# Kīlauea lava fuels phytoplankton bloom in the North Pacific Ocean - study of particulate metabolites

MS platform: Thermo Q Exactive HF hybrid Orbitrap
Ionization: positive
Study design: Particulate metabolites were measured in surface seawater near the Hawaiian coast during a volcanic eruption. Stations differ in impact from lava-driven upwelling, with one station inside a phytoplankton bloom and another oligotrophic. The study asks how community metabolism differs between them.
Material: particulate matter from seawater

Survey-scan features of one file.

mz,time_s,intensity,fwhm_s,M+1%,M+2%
225.926,41,4.7e5,3,-,-
612.576,41,4.6e5,1,-,-
227.923,41,3.7e5,2,-,-
590.610,41,3.0e5,1,-,-
456.699,41,1.0e6,1,-,-
328.802,41,9.9e5,2,-,-
338.785,41,9.5e5,2,-,-
396.744,41,8.9e5,2,-,-
604.633,41,8.8e5,1,-,-
246.852,41,8.7e5,3,-,-
484.721,41,7.9e5,1,-,-
602.636,41,7.6e5,2,-,-
516.656,41,7.5e5,1,-,-
376.750,41,7.4e5,2,-,-
606.630,41,7.3e5,1,-,-
504.675,41,6.5e5,1,-,-
444.737,41,5.9e5,3,-,-
202.874,41,5.7e5,4,-,-
260.833,41,5.2e5,2,-,-
408.770,42,1.1e6,2,-,-
564.675,42,1.0e6,2,-,-
150.932,42,1.0e6,2,-,-
554.706,42,1.0e6,1,-,-
692.618,42,9.7e5,2,-,-
396.790,42,9.4e5,1,-,-
440.786,42,9.2e5,2,-,-
350.811,42,9.2e5,2,-,-
498.744,42,9.2e5,2,-,-
328.820,42,9.1e5,2,-,-
268.864,42,9.1e5,3,-,-
126.895,42,8.9e5,2,-,-
752.573,42,8.9e5,2,-,-
124.897,42,8.6e5,2,-,-
326.823,42,8.5e5,4,-,-
466.728,42,8.5e5,1,-,-
406.772,42,8.1e5,1,-,-
612.665,42,7.8e5,2,-,-
494.750,42,7.7e5,2,-,-
632.662,42,7.3e5,2,-,-
556.703,42,7.2e5,2,-,-
580.694,42,7.1e5,1,-,-
270.861,42,7.0e5,2,-,-
614.662,42,6.9e5,2,-,-
552.709,42,4.1e5,2,-,-
151.073,42,2.8e5,4,-,-
278.875,42,1.0e6,2,-,-
504.779,42,1.0e6,2,-,-
198.053,42,9.9e5,1,-,-
416.801,42,9.1e5,1,-,-
194.928,42,9.1e5,3,-,-
290.855,42,8.5e5,2,-,-
508.773,42,8.3e5,2,-,-
348.814,42,8.2e5,2,-,-
290.866,42,7.7e5,4,-,-
566.732,42,7.5e5,2,-,-
476.757,42,7.4e5,1,-,-
632.722,42,7.4e5,2,-,-
772.630,42,6.7e5,2,-,-
192.024,42,6.1e5,3,-,-
338.849,42,6.0e5,2,-,-
562.738,42,5.9e5,2,-,-
280.890,42,5.9e5,2,-,-
464.777,42,5.7e5,1,-,-
292.852,42,5.5e5,1,-,-
690.681,42,5.4e5,1,-,-
205.068,42,5.0e5,2,-,-
590.724,42,4.2e5,1,-,-
522.753,42,3.1e5,1,-,-
516.805,42,1.0e6,2,-,-
358.843,42,9.6e5,1,-,-
143.014,42,9.6e5,1,-,-
336.852,42,9.3e5,2,-,-
780.663,42,9.2e5,2,-,-
714.672,42,9.1e5,2,-,-
346.881,42,8.9e5,2,-,-
414.850,42,8.7e5,1,-,-
418.798,42,8.7e5,1,-,-
172.094,42,8.6e5,2,-,-
574.763,42,8.6e5,2,-,-
346.863,42,8.2e5,2,-,-
232.908,42,8.1e5,2,-,-
584.792,42,8.0e5,1,-,-
404.839,42,7.1e5,2,-,-
572.767,42,6.8e5,2,-,-
360.840,42,6.1e5,1,-,-
300.895,42,5.8e5,1,-,-
710.678,42,5.6e5,1,-,-
358.854,42,5.5e5,2,-,-
840.618,42,5.5e5,1,-,-
193.974,42,5.3e5,3,-,-
634.719,42,5.1e5,2,-,-
544.745,42,4.9e5,1,-,-
630.725,42,4.5e5,1,-,-
464.795,42,4.5e5,1,-,-
124.037,42,4.5e5,9,-,-
152.947,42,3.9e5,2,-,-
250.051,42,3.9e5,3,-,-
157.084,42,3.4e5,2,-,-
165.089,42,3.3e5,3,-,-
137.063,43,9.8e5,2,-,-
277.098,43,9.7e5,3,-,-
170.058,43,8.1e5,1,-,-
396.808,43,5.4e5,2,-,-
107.967,43,3.9e5,2,-,-
229.227,43,9.8e5,2,-,-
147.118,43,7.1e5,1,-,-
175.119,43,6.4e5,4,-,-
90.092,43,4.9e5,2,-,-
214.006,43,4.9e5,2,-,-
94.547,43,4.1e5,11,-,-
245.078,43,3.8e5,4,-,-
185.115,43,3.5e5,3,-,-
348.825,43,4.7e5,4,-,-
544.677,43,4.4e5,1,-,-
271.965,43,3.6e5,3,-,-
350.822,43,3.4e5,3,-,-
111.010,43,3.1e5,7,-,-
111.092,43,2.6e5,7,-,-
556.643,43,5.3e5,2,-,-
212.089,43,4.1e5,1,-,-
416.734,43,4.0e5,2,-,-
616.599,43,3.9e5,1,-,-
161.092,43,3.5e5,2,-,-
364.767,43,3.0e5,2,-,-
408.781,43,2.9e5,2,-,-
153.039,43,2.8e5,7,-,-
376.750,43,2.8e5,2,-,-
406.784,43,2.8e5,2,-,-
161.029,43,2.3e5,2,-,-
130.050,44,1.1e6,3,-,-
193.155,44,1.0e6,1,-,-
376.732,44,8.8e5,3,-,-
548.611,44,8.7e5,2,-,-
476.690,44,4.9e5,2,-,-
534.648,44,4.0e5,2,-,-
422.725,44,3.7e5,2,-,-
536.646,44,3.6e5,2,-,-
436.688,44,3.2e5,3,-,-
223.063,44,3.1e5,2,-,-
494.647,44,3.0e5,2,-,-
780.446,44,2.7e5,2,-,-
594.604,44,2.7e5,2,-,-
316.794,44,2.7e5,2,-,-
306.808,44,2.2e5,2,-,-
209.048,44,1.9e5,2,-,-
194.059,44,1.7e5,5,-,-
434.691,44,9.6e5,2,-,-
408.702,44,8.6e5,3,-,-
492.650,44,8.0e5,2,-,-
428.700,44,7.8e5,2,-,-
546.614,44,7.2e5,2,-,-
526.617,44,7.0e5,2,-,-
340.793,44,6.8e5,5,-,-
550.608,44,6.8e5,2,-,-
318.774,44,6.4e5,3,-,-
308.763,44,6.4e5,4,-,-
606.570,44,6.0e5,2,-,-
222.116,44,5.6e5,3,-,-
412.696,44,5.5e5,3,-,-
466.661,44,5.5e5,3,-,-
148.097,44,5.2e5,2,-,-
145.061,44,5.1e5,3,-,-
176.868,44,5.1e5,5,-,-
604.573,44,5.0e5,2,-,-
398.752,44,5.0e5,5,-,-
470.655,44,4.9e5,3,-,-
524.620,44,4.5e5,2,-,-
486.658,44,4.4e5,2,-,-
608.567,44,4.4e5,2,-,-
200.962,44,4.3e5,5,-,-
330.753,44,4.1e5,2,-,-
388.712,44,3.9e5,2,-,-
406.705,44,3.7e5,3,-,-
119.083,44,3.7e5,2,-,-
192.845,44,3.6e5,5,-,-
584.575,44,3.6e5,2,-,-
192.123,44,3.5e5,3,-,-
702.490,44,3.5e5,1,-,-
313.050,44,3.5e5,2,-,-
270.798,44,3.3e5,3,-,-
458.708,44,3.2e5,3,-,-
552.605,44,3.2e5,2,-,-
426.677,44,3.1e5,3,-,-
390.709,44,3.0e5,2,-,-
642.534,44,3.0e5,2,-,-
129.066,44,3.0e5,2,-,-
368.719,44,3.0e5,3,-,-
192.881,44,3.0e5,4,-,-
664.528,44,3.0e5,2,-,-
666.526,44,2.9e5,2,-,-
137.043,44,2.6e5,1,-,-
274.792,44,2.5e5,2,-,-
544.617,44,2.5e5,2,-,-
784.440,44,2.4e5,2,-,-
378.729,44,2.4e5,2,-,-
252.837,44,2.4e5,4,-,-
448.668,44,2.4e5,2,-,-
306.826,44,2.3e5,3,-,-
572.628,44,2.3e5,2,-,-
464.664,44,2.2e5,3,-,-
